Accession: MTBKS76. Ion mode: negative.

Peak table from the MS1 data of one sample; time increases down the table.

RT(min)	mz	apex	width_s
79.22	1050.307	2.3e3	54
79.28	461.919	3.1e3	120
79.28	1058.688	1.8e3	16
79.28	624.284	1.5e3	90
79.31	579.397	2.1e3	118
79.31	1119.587	1.7e3	27
79.31	707.443	1.7e3	23
79.31	717.594	1.7e3	20
79.31	1357.106	1.7e3	27
79.31	956.508	1.5e3	14
79.35	985.616	6.6e3	50
79.35	785.477	1.9e3	19
79.35	375.295	1.8e3	70
79.35	389.256	1.7e3	79
79.35	290.944	1.7e3	132
79.35	1287.172	1.7e3	13
79.38	1106.507	2.4e3	71
79.38	1135.671	1.6e3	39
79.41	287.853	8.5e3	260
79.41	432.277	7.9e3	269
79.41	110.480	5.0e3	241
79.41	598.889	2.1e3	64
79.41	729.282	1.8e3	31
79.41	761.316	1.7e3	56
79.41	449.315	1.7e3	25
79.41	1054.610	1.6e3	21
79.44	996.540	3.5e3	46
79.44	979.797	2.1e3	9
79.44	454.277	1.6e3	49
79.50	404.907	2.6e3	128
79.50	535.387	1.6e3	33
79.50	899.550	1.6e3	27
79.53	905.558	2.0e3	17
79.53	706.579	1.6e3	19
79.53	1131.568	1.6e3	19
79.57	517.360	2.1e3	89
79.60	519.339	7.0e3	168
79.60	1219.845	2.2e3	32
79.60	302.152	1.8e3	52
79.60	1358.109	1.7e3	27
79.63	288.947	1.1e4	336
79.63	1105.504	4.2e3	129
79.63	1073.611	3.8e3	23
79.63	1293.160	3.3e3	40
79.63	1127.878	2.5e3	15
79.63	1011.313	2.5e3	31
79.63	1099.694	2.0e3	41
79.63	678.403	1.8e3	69
79.63	697.300	1.5e3	29
79.66	659.552	9.0e3	206
79.66	765.562	6.8e3	50
79.66	1014.551	6.0e3	223
79.66	821.570	4.3e3	33
79.66	530.901	2.5e3	92
79.66	264.968	2.5e3	153
79.66	756.384	2.2e3	23
79.66	422.926	2.0e3	56
79.66	660.041	1.9e3	29
79.66	829.584	1.9e3	39
79.66	225.854	1.9e3	33
79.66	1174.302	1.8e3	21
79.66	828.588	1.7e3	21
79.66	716.599	1.6e3	50
79.66	743.548	1.6e3	35
79.66	728.389	1.5e3	34
79.69	740.529	1.4e4	103
79.69	229.196	8.3e3	190
79.69	749.506	6.9e3	131
79.69	995.536	6.0e3	34
79.69	1284.167	5.3e3	150
79.69	931.536	5.0e3	135
79.69	1025.871	4.9e3	64
79.69	537.295	4.0e3	87
79.69	1107.505	2.8e3	48
79.69	999.534	2.7e3	131
79.69	739.478	2.3e3	108
79.69	870.555	2.0e3	38
79.69	823.560	1.9e3	48
79.69	649.370	1.6e3	23
79.69	731.612	1.5e3	33
79.69	861.631	1.5e3	32
79.72	1287.173	1.8e3	25
79.72	944.951	1.6e3	15
79.75	477.328	3.6e3	210
79.79	520.343	2.1e3	31
79.79	726.033	1.8e3	36
79.79	895.644	1.7e3	34
79.82	655.427	4.8e3	14
79.82	1292.157	3.7e3	40
79.82	875.400	2.1e3	12
79.82	278.919	1.8e3	46
79.82	1173.302	1.5e3	33
79.85	991.596	4.2e3	17
79.85	229.531	3.8e3	188
79.85	354.938	3.7e3	133
79.85	356.935	2.6e3	29
79.85	783.504	2.2e3	29
79.85	552.067	1.9e3	46
79.85	1136.674	1.5e3	20
79.88	831.628	3.7e3	131
79.88	716.518	2.2e3	29
79.92	937.574	1.8e3	8
79.92	1357.109	1.8e3	17
79.92	448.118	1.8e3	31
79.92	933.535	1.6e3	40
79.92	597.317	1.6e3	34
79.95	1286.172	3.8e3	130
79.95	658.045	2.4e3	36
79.95	402.910	2.0e3	58
79.98	1337.073	6.9e3	10
79.98	805.512	3.8e3	6
80.09	1034.850	5.9e3	18
80.09	1033.848	5.4e3	20
80.12	475.219	1.3e4	8
80.12	1059.849	7.1e3	16
80.12	465.191	2.7e3	14
80.15	573.150	7.0e3	12
80.15	519.155	4.1e3	12
80.15	1041.840	2.1e3	12
80.18	741.500	8.5e3	16
80.18	895.041	7.9e3	12
80.18	510.824	7.6e3	12
80.18	494.034	6.8e3	14
80.18	320.903	6.4e3	14
80.18	759.322	4.8e3	10
80.18	887.432	4.5e3	10
80.18	419.259	4.3e3	14
80.18	354.864	4.1e3	12
80.18	521.126	3.9e3	12
80.18	723.077	2.8e3	12
80.18	376.043	2.5e3	12
80.18	1015.839	2.1e3	10
80.22	1088.802	1.3e4	12
80.22	925.074	1.1e4	12
80.22	741.077	6.8e3	10
80.22	1060.851	6.1e3	16
80.22	565.116	5.9e3	16
80.22	512.821	5.8e3	10
80.22	923.523	5.7e3	12
80.22	883.243	5.6e3	10
80.22	949.520	5.4e3	16
80.22	758.504	4.7e3	10
80.22	684.789	4.6e3	10
80.22	747.114	4.5e3	10
80.22	829.323	4.5e3	10
80.22	686.786	3.9e3	10
80.22	356.861	3.4e3	10
80.22	795.116	3.4e3	12
80.22	782.195	3.2e3	10
80.22	723.556	3.0e3	12
80.22	223.480	2.7e3	12
80.22	804.508	2.6e3	12
80.22	720.080	2.5e3	12
80.22	1035.851	2.0e3	14
80.25	667.999	8.9e3	12
80.25	923.077	7.0e3	10
80.25	705.120	5.4e3	12
80.25	1264.770	4.8e3	14
80.25	651.181	4.4e3	12
80.25	739.082	3.7e3	10
80.25	915.466	3.6e3	10
80.25	707.117	3.5e3	10
80.25	326.890	3.1e3	12
80.25	713.316	3.0e3	8
80.25	951.521	2.9e3	12
80.25	288.947	2.9e3	10
80.28	538.858	1.3e4	12
80.28	403.235	5.7e3	12
80.28	649.185	5.6e3	14
80.28	385.224	5.3e3	12
80.28	447.225	5.2e3	14
80.28	496.865	4.5e3	12
80.28	494.868	4.0e3	12
80.28	530.826	3.9e3	10
80.28	1262.774	3.9e3	12
80.28	528.830	2.7e3	10
80.28	825.149	2.6e3	14
80.28	328.888	2.4e3	12
80.28	532.824	2.4e3	16
80.28	437.196	2.3e3	12
80.28	476.168	2.2e3	12
80.28	498.862	2.1e3	10
80.32	658.813	4.5e3	26
80.32	654.819	3.6e3	24
80.32	660.811	1.8e3	19
80.32	657.818	1.6e3	21
80.47	1292.254	1.5e3	38
80.51	1319.676	3.5e3	17
80.56	843.964	1.2e4	27
80.56	631.993	1.2e4	200
80.56	712.824	1.1e4	30
80.56	841.965	1.0e4	11
80.56	1099.687	7.9e3	38
80.56	718.815	7.9e3	31
80.56	316.861	7.4e3	57
80.56	506.847	6.7e3	50
80.56	318.859	6.7e3	60
80.56	656.815	6.0e3	26
80.56	490.950	5.7e3	87
80.56	704.864	5.3e3	100
80.56	260.852	5.1e3	200
80.56	384.843	5.1e3	165
80.56	1293.248	3.6e3	34
80.56	958.772	3.5e3	19
80.56	722.814	3.4e3	38
80.56	956.774	3.0e3	17
80.56	832.009	2.9e3	32
80.56	702.868	2.8e3	83
80.56	891.248	2.8e3	34
80.56	594.049	2.7e3	100
80.56	262.851	2.6e3	57
80.56	1125.485	2.3e3	18
80.56	726.808	2.3e3	204
80.56	783.162	2.3e3	17
80.56	1087.915	2.2e3	18
80.56	847.958	2.1e3	14
80.56	971.111	2.1e3	20
80.56	334.128	1.9e3	210
80.56	390.835	1.8e3	165
80.56	222.957	1.8e3	174
80.56	960.770	1.8e3	18
80.56	600.807	1.7e3	20
80.56	534.047	1.7e3	17
80.56	1206.455	1.6e3	128
80.56	1083.683	1.5e3	38
80.56	910.208	1.5e3	31
80.60	386.841	8.0e3	158
80.60	442.849	3.7e3	79
80.60	465.174	1.6e3	167
80.60	449.012	1.5e3	94
80.65	629.996	1.1e4	200
80.65	302.152	7.2e3	79
80.65	444.847	6.3e3	79
80.65	258.855	6.0e3	114
80.65	622.082	5.4e3	94
80.65	388.838	5.4e3	140
80.65	488.952	5.0e3	162
80.65	304.113	4.8e3	160
80.65	268.982	4.6e3	200
80.65	706.861	3.3e3	189
80.65	320.856	3.3e3	65
80.65	270.125	2.7e3	200
80.65	404.906	2.7e3	76
80.65	270.980	2.2e3	204
80.65	492.947	2.1e3	140
80.65	402.909	1.9e3	140
80.65	626.244	1.8e3	222
80.65	416.682	1.8e3	26
80.65	1075.959	1.7e3	26
80.69	348.103	9.7e3	204
80.69	834.006	3.6e3	111
80.69	380.129	3.3e3	57
80.69	624.079	3.1e3	100
80.69	446.002	2.4e3	136
80.69	466.906	2.4e3	74
80.69	525.195	2.1e3	172
80.69	448.000	1.8e3	78
80.69	366.035	1.7e3	177
80.69	304.959	1.7e3	96
80.69	851.956	1.5e3	38
80.74	751.223	8.9e3	197
80.74	599.375	8.1e3	210
80.74	994.529	5.3e3	200
80.74	866.304	5.0e3	200
80.74	1181.442	3.9e3	192
80.74	961.151	2.8e3	38
80.74	608.233	2.2e3	184
80.74	1294.251	2.1e3	128
80.74	1077.316	2.0e3	38
80.74	1204.456	1.9e3	122
80.74	1075.314	1.8e3	28
80.77	618.093	3.8e3	192
80.77	649.368	3.2e3	200
80.77	1054.295	2.7e3	200
80.77	578.154	2.7e3	76
80.77	1291.250	2.3e3	152
80.77	1113.216	1.7e3	41
80.86	162.954	1.3e4	108
80.86	759.136	6.5e3	200
80.86	1081.675	4.4e3	204
80.86	752.226	3.8e3	197
80.86	838.359	3.7e3	200
80.86	697.214	3.5e3	197
80.86	892.320	3.0e3	32
80.86	830.328	2.0e3	20
80.86	1077.958	2.0e3	34
80.86	1122.318	1.7e3	20
80.86	868.302	1.7e3	56
80.86	417.680	1.6e3	15
80.86	729.241	1.6e3	63
80.86	791.163	1.6e3	186
81.19	1044.654	1.7e3	44
81.23	867.299	4.3e3	200
81.23	1211.466	2.4e3	69
81.23	589.221	1.7e3	63
81.36	1323.657	3.2e3	197
81.36	1090.289	3.1e3	70
81.71	1053.293	7.6e3	200
81.71	1210.461	4.4e3	197
81.80	1082.679	3.5e3	90
81.80	164.951	2.2e3	106
81.80	762.137	1.9e3	37
81.80	1295.244	1.8e3	50
81.80	927.292	1.8e3	55
81.93	1320.671	3.7e3	34
82.16	349.106	2.0e3	200
82.36	858.525	2.2e3	159
82.60	477.050	2.8e3	197
82.65	761.134	3.5e3	189
82.65	853.952	1.6e3	69
82.69	963.506	1.3e4	200
82.69	729.279	7.3e3	206
82.69	714.819	5.0e3	15
82.69	1135.662	3.4e3	69
82.69	857.522	3.3e3	163
82.69	724.811	3.2e3	50
82.69	1090.288	3.1e3	80
82.69	995.533	3.1e3	197
82.69	843.960	2.9e3	12
82.69	1101.693	2.7e3	15
82.69	656.813	2.0e3	12
82.69	589.220	1.7e3	69
82.69	417.681	1.7e3	106
82.69	721.189	1.6e3	203
82.69	841.963	1.5e3	15
82.72	712.822	1.9e3	21
82.72	1077.311	1.8e3	60
82.76	416.682	2.6e3	200
82.95	1448.790	1.9e3	76
83.03	164.951	1.9e3	98
83.03	1111.212	1.5e3	14
83.11	1091.293	2.0e3	100
83.11	811.313	1.9e3	159
83.11	1137.663	1.7e3	54
83.11	1037.343	1.6e3	39
83.14	1322.657	4.7e3	200
83.14	524.648	1.5e3	49
83.23	222.956	1.5e3	37
83.27	965.504	1.9e3	28
83.31	1211.463	2.3e3	54
83.35	162.954	1.1e4	98
83.35	837.357	7.8e3	200
83.35	1319.656	7.5e3	197
83.35	1043.650	6.3e3	200
83.39	620.091	1.7e3	200
83.43	760.140	2.4e3	192
83.80	714.819	4.8e3	21
83.86	843.960	2.7e3	27
83.86	712.824	2.3e3	21
83.86	841.965	1.7e3	30
84.25	599.375	1.0e4	12
84.25	857.522	4.1e3	12
84.25	477.050	3.6e3	15
84.25	608.232	3.2e3	17
84.28	697.213	1.3e4	12
84.28	442.848	1.3e4	14
84.28	490.949	1.3e4	12
84.28	316.861	1.3e4	12
84.28	446.843	1.3e4	12
84.28	304.113	1.3e4	12
84.28	1135.661	1.3e4	15
84.28	384.843	1.2e4	12
84.28	834.004	1.2e4	9
84.28	380.129	1.1e4	12
84.28	829.322	1.1e4	12
84.28	260.852	1.1e4	14
84.28	258.855	1.1e4	14
84.28	1210.456	1.0e4	15
84.28	488.951	1.0e4	14
84.28	388.838	9.7e3	12
84.28	506.846	9.6e3	12
84.28	724.810	9.1e3	16
84.28	618.092	8.8e3	12
84.28	1081.674	8.5e3	12
84.28	832.006	8.2e3	12
84.28	622.081	7.7e3	9
84.28	416.681	7.6e3	14
84.28	1077.309	7.5e3	15
84.28	164.951	7.5e3	12
84.28	704.863	7.4e3	9
84.28	1090.287	7.2e3	12
84.28	633.989	7.1e3	12
84.28	304.958	6.9e3	9
84.28	706.860	6.7e3	9
84.28	268.982	6.6e3	12
84.28	624.078	6.3e3	9
84.28	320.856	6.2e3	9
84.28	729.239	5.6e3	5
84.28	1293.242	5.6e3	12
84.28	963.145	5.2e3	9
84.28	722.813	5.1e3	37
84.28	594.048	5.0e3	14
84.28	262.851	4.8e3	12
84.28	892.317	4.7e3	15
84.28	875.328	4.6e3	8
84.28	446.002	4.5e3	9
84.28	417.679	4.4e3	15
84.28	524.648	4.4e3	17
84.28	442.051	4.3e3	16
84.28	589.218	4.2e3	15
